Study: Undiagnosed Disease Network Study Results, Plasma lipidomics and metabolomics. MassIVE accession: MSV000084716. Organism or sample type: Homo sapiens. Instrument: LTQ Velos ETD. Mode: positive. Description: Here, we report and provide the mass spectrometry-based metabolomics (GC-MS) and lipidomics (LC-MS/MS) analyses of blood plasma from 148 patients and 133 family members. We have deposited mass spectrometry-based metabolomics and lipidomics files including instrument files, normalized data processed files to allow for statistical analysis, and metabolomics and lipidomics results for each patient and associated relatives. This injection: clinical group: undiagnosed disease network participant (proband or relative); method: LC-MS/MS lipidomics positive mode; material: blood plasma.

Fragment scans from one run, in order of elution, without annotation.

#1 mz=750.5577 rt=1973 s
181.1992 9
283.2881 8
357.0286 9
370.2357 15
401.3546 8
416.2388 8
479.9262 8
486.3621 10
548.1926 16
562.5476 8
578.3528 12
582.5135 10
584.2783 8
592.3316 12
612.1788 11
614.1238 15
615.1093 10
617.4445 9
620.5126 8
626.5586 18
636.1715 12
663.4105 24
665.3663 25
682.8352 8
687.7075 13
689.4445 12
690.5010 39
691.3243 34
692.5114 47
704.5623 12
709.0915 10
713.5936 8
714.6905 39
715.7364 19
732.3439 100
733.4127 45

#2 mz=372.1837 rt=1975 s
88.1040 18
123.0879 11
128.9472 7
142.0372 7
147.0449 6
165.1822 9
179.1290 8
187.0822 10
209.1893 7
210.1491 8
227.0957 6
228.1245 9
241.2928 7
244.3061 5
254.9961 6
259.2280 16
260.2281 13
269.2011 12
281.1191 7
283.2956 13
284.2013 7
287.1605 9
290.1275 17
309.2369 6
311.9246 24
312.9253 15
314.2870 14
326.1643 11
330.2902 15
330.9922 12
336.1866 8
337.2864 5
342.3308 5
354.1230 81
355.1152 100
356.1360 9

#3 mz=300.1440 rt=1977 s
97.1363 5
137.0067 7
225.1137 11
239.7777 28
241.0949 13
242.1687 13
254.0992 9
258.0332 8
265.2653 6
268.1759 7
269.2712 4
270.0755 9
282.2709 100
283.3176 36

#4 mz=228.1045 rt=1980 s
83.0675 9
100.0985 2
112.0220 8
121.0176 2
122.8900 6
126.0424 6
128.0578 3
133.9984 6
141.1343 2
142.0834 4
147.9950 2
153.0895 3
154.0694 9
158.0823 4
165.1300 4
166.1835 8
167.8995 97
168.9829 18
169.9828 85
171.9300 3
175.1841 3
182.0642 11
185.2139 5
186.0865 30
186.9276 100
187.9798 10
192.1724 17
193.0805 9
193.8271 3
196.1061 2
200.0657 7
204.8465 20
210.0501 54
210.9635 40

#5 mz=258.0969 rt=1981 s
81.1004 4
98.1190 5
99.0360 2
103.1112 8
123.1386 6
131.0898 6
137.0033 3
138.0036 12
139.0426 5
156.1093 6
161.0891 3
167.1539 2
171.1228 6
171.9342 6
173.2065 3
175.1804 3
180.9797 3
183.1592 5
190.9905 4
194.0038 3
195.1677 3
197.2538 7
198.2072 9
199.1525 31
212.0285 8
212.7930 6
215.1381 8
215.9599 5
221.8651 24
223.2169 18
228.1232 8
230.2179 5
236.0775 3
240.2475 69
241.1537 100
249.2184 4

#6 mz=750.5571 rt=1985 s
430.2153 10
460.2438 12
463.3637 14
494.3093 13
555.4746 11
559.3797 9
563.4857 9
565.2780 14
578.3499 12
590.6696 9
612.3264 10
614.1100 20
615.0046 11
617.1845 16
626.6514 29
636.4744 9
663.3210 33
664.6563 26
682.1486 10
687.0414 9
687.7737 12
689.7047 29
690.4155 32
691.5643 25
692.4020 45
702.1727 8
704.2361 14
705.8582 12
709.0203 17
714.0377 19
714.7238 27
715.4471 30
718.4235 10
732.3265 100
733.3428 45
741.1224 21

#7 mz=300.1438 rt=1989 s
80.9786 4
83.0909 13
109.0155 27
142.0316 14
186.0084 42
195.1090 20
227.0941 23
240.7317 64
249.1788 14
259.0049 15
281.1798 23
282.2793 40
283.2552 100

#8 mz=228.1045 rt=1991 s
96.0594 2
112.0404 6
125.1011 6
134.1748 3
136.1064 3
138.1015 4
141.9667 12
151.9619 3
156.0556 2
164.9697 8
167.9700 99
169.0773 23
170.0410 100
181.9230 7
182.7964 4
185.1100 2
187.9984 14
191.1631 8
192.2151 16
193.2001 11
200.0547 6
201.2129 4
205.0757 5
211.1887 25

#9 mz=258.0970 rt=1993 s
86.1105 7
89.9467 4
96.9223 4
105.0997 5
111.0755 4
114.0677 11
134.1031 4
139.1725 4
153.0110 5
160.1038 4
162.1188 5
168.0955 4
169.9770 4
175.1046 7
175.9402 7
179.9218 9
184.1362 11
185.1169 7
187.2109 4
189.9183 9
196.1761 5
197.0351 10
198.2435 51
199.0098 31
212.1727 6
213.1233 30
215.1982 10
216.1316 31
222.1504 9
223.0593 24
229.1894 7
229.8821 14
235.9177 4
239.2075 13
240.2043 100
241.1710 99

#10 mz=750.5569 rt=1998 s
260.8779 9
371.0779 8
422.4279 8
455.3251 10
461.5315 9
518.4918 12
550.5253 19
565.0322 14
605.3595 9
607.3815 10
614.1421 22
615.0139 10
615.6522 12
626.5391 9
630.5762 8
636.4854 9
649.6284 11
658.2985 10
663.5103 28
665.7061 13
676.4190 13
687.5739 13
689.8112 17
690.5176 27
691.4832 23
692.4907 100
693.6354 18
705.1838 21
707.5272 13
709.5543 22
714.3989 15
715.5864 16
718.5112 15
732.0164 16
732.6365 76
733.5822 25

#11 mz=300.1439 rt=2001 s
122.0175 8
123.0809 7
156.0617 10
159.0534 12
177.1715 16
193.0268 5
199.0382 16
208.1905 17
213.0291 12
225.0353 31
226.2360 13
234.0627 14
239.9429 20
241.1614 23
242.1141 20
256.9916 20
265.2983 55
282.1909 100
283.1255 41

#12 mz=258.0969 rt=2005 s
98.0040 10
111.0554 6
124.0406 3
124.9949 5
138.9772 3
140.1411 8
141.0313 9
156.0876 3
157.1729 5
167.0524 3
169.0092 4
170.1903 4
183.9530 5
184.9185 4
188.2082 3
190.0260 11
197.0758 4
197.9809 12
199.0095 24
200.0323 10
203.9972 3
212.1602 9
212.9915 7
215.0861 4
217.0185 4
217.8980 2
222.1144 7
223.1286 3
226.0500 3
227.2628 4
229.1566 4
230.0406 5
234.9464 2
239.0829 9
240.0807 61
241.0618 100

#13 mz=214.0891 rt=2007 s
80.9931 2
99.0690 4
114.0956 16
137.0559 9
139.0846 7
140.0232 14
142.1768 3
154.0341 17
155.0446 8
158.0943 20
169.0877 7
172.1744 32
178.0697 5
179.0638 15
186.0003 7
196.1909 100
197.0872 89
204.8937 9

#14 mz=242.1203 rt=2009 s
81.1168 3
113.9986 5
126.0894 4
166.0290 3
169.0583 4
181.9518 100
183.0259 9
184.1407 7
196.1819 2
199.0627 4
200.0761 13
224.1962 16
225.1002 5

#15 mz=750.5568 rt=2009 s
102.1274 80
107.1299 57
169.1374 71
302.9022 59
342.0622 52
358.1499 100
496.9163 62
508.7188 54
663.4289 78

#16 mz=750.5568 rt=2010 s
223.1539 13
371.1712 18
431.1699 20
438.2294 14
484.5891 13
494.5707 19
496.4192 13
521.4483 13
562.3917 17
565.1891 21
578.5309 24
607.4868 13
613.9614 43
614.9417 16
616.6293 24
617.3163 13
620.4193 22
626.7340 32
628.5940 13
648.2657 16
663.4588 62
676.0648 15
687.7193 31
690.0681 47
691.1244 49
692.4101 97
697.7133 15
702.1774 16
704.4326 37
706.6854 15
709.6167 19
714.3744 47
715.7025 58
732.0684 47
732.7919 100
733.6034 76

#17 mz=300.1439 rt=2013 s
101.0699 4
120.9517 13
123.0286 2
146.0794 11
178.9984 7
185.1924 35
198.9035 9
202.0991 4
214.9143 4
229.2252 30
240.2515 70
241.2669 11
244.1787 17
257.0479 6
260.0189 4
282.2596 80
283.2472 100

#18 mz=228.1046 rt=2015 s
69.0476 3
107.1210 3
110.0798 2
112.1278 5
127.9324 4
135.0425 2
140.0391 5
152.0910 3
154.1488 5
167.9397 100
168.9590 21
169.9425 55
171.1145 4
174.9654 6
182.0190 15
186.1248 24
187.0441 60
187.9657 14
192.0822 34
193.1576 12
200.0840 2
204.0146 3
205.0535 6
206.0873 3
209.1346 9
210.1485 51
211.0783 39

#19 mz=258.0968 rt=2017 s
84.1036 7
85.0834 3
89.0547 3
113.0678 8
121.0195 3
123.1240 15
124.9520 3
128.0504 4
129.0215 3
138.0091 4
147.0387 3
150.0881 2
156.1114 10
167.8562 6
170.0771 3
182.2324 3
183.9779 5
194.0847 6
195.1938 23
197.1942 2
199.1495 40
200.2024 15
201.8637 2
202.8147 3
212.1053 21
213.2106 19
215.1094 8
216.0143 10
217.0966 6
218.0371 5
222.1312 5
223.2203 13
230.1329 3
231.2497 7
241.1779 100
241.8087 4

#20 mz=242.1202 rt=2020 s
97.8916 3
109.0767 3
137.0638 3
169.1062 3
181.9514 100
183.9043 4
199.8855 7
200.9752 3
209.2146 2
224.2101 19
225.1482 5

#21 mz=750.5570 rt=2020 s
102.1283 80
154.1352 54
157.1142 62
210.7943 59
231.1582 49
241.2613 59
371.1693 74
404.4554 56
551.3214 63
692.3080 100
705.4376 64

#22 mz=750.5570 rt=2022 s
312.2830 8
429.1526 6
478.9622 6
495.3664 7
545.5034 6
551.4736 6
563.8939 6
602.3259 7
613.3202 6
614.2781 13
615.1934 8
616.6329 10
618.4101 8
620.1789 24
627.6204 9
632.1782 8
645.3957 7
663.2650 38
664.3500 9
672.5660 7
676.4214 12
689.5307 9
690.5007 31
692.3333 54
693.3530 19
712.4758 6
713.9562 6
715.6180 22
723.6926 8
730.7557 9
731.7234 20
732.5378 61
733.3406 41
734.7194 7
742.8037 8
750.5598 100

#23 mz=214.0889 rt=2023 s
88.0959 8
99.0262 4
112.0444 3
114.0469 5
122.9486 3
138.0623 4
139.0932 10
151.9982 6
154.1242 3
155.1465 7
156.1884 3
158.0742 17
161.0293 3
168.0968 9
170.1552 3
172.1621 22
178.1163 12
179.0547 19
186.1869 4
196.1339 69
197.0709 100

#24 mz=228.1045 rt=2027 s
100.0209 4
103.1101 4
109.1319 2
112.0568 3
118.9624 2
121.9870 9
123.0523 7
127.0418 2
128.8568 3
139.9704 8
147.1028 4
151.1693 9
152.1216 3
154.1164 4
155.0636 3
156.0980 6
167.8910 82
169.0308 21
169.9344 60
175.1619 6
182.0787 19
184.0334 4
185.8651 41
186.9981 100
187.9465 17
192.1175 26
192.9435 5
194.0951 3
198.0799 3
205.0341 8
210.0585 40
211.0014 71
212.8454 2

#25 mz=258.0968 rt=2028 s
118.9939 3
122.0981 4
128.0845 9
130.0264 5
132.0915 3
135.9884 3
144.1573 4
147.1660 3
158.2084 5
167.1158 2
168.1158 19
170.0068 5
171.0008 9
182.0223 3
185.0708 4
189.9890 5
190.9522 4
198.0127 26
199.0318 22
200.9594 12
210.2027 4
215.2039 13
216.0204 15
217.0977 10
218.1266 15
223.1506 18
240.2635 49
241.1461 100

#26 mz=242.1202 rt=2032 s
98.1318 5
153.0691 2
181.9706 100
182.9593 6
183.9942 3
198.9707 2
200.0831 2
200.9250 3
206.0964 2
223.1126 4
224.0875 20
225.1490 14

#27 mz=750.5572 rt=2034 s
351.3562 19
463.2062 14
476.3538 10
492.4011 13
499.3978 10
532.5081 11
553.3013 10
557.0991 18
559.5801 9
578.4548 11
585.7231 10
614.2192 30
617.0483 13
620.4494 14
629.3770 16
633.5368 10
634.7912 13
646.4658 14
660.4808 18
663.3942 25
665.4080 25
673.6711 15
687.8799 12
690.2455 49
691.2831 36
692.4421 62
693.3577 10
694.9205 13
714.1584 15
714.7980 22
715.6224 26
720.5643 16
731.7889 25
732.7814 100
733.6727 12
742.3521 15

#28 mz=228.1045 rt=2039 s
100.9596 2
110.9681 7
113.0856 3
123.0767 3
124.0084 3
136.1784 3
137.9955 3
154.0548 3
167.9427 100
170.0273 50
171.0516 7
171.8849 5
175.1851 3
184.0292 4
185.1683 4
186.0378 23
186.9891 55
187.9922 11
191.2208 5
192.2094 26
193.2031 5
204.2557 3
205.0015 3
210.0197 48
211.1374 28
219.1522 9
221.0921 3

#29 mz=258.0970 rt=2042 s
98.9909 4
115.9217 5
123.0827 4
124.1543 4
128.0456 6
130.0104 6
134.9746 5
137.0130 5
138.0134 3
139.0117 3
145.0270 3
146.1062 5
154.0709 7
163.1738 3
167.9901 21
171.0742 9
176.1689 8
184.1035 4
185.1244 4
189.9040 4
190.8396 3
198.0908 15
199.0367 29
199.9594 11
212.0137 5
213.2241 20
214.1974 7
216.2243 5
216.9424 5
218.0641 27
223.1876 13
226.9964 3
230.2311 12
240.0545 90
241.0745 100
241.9008 5
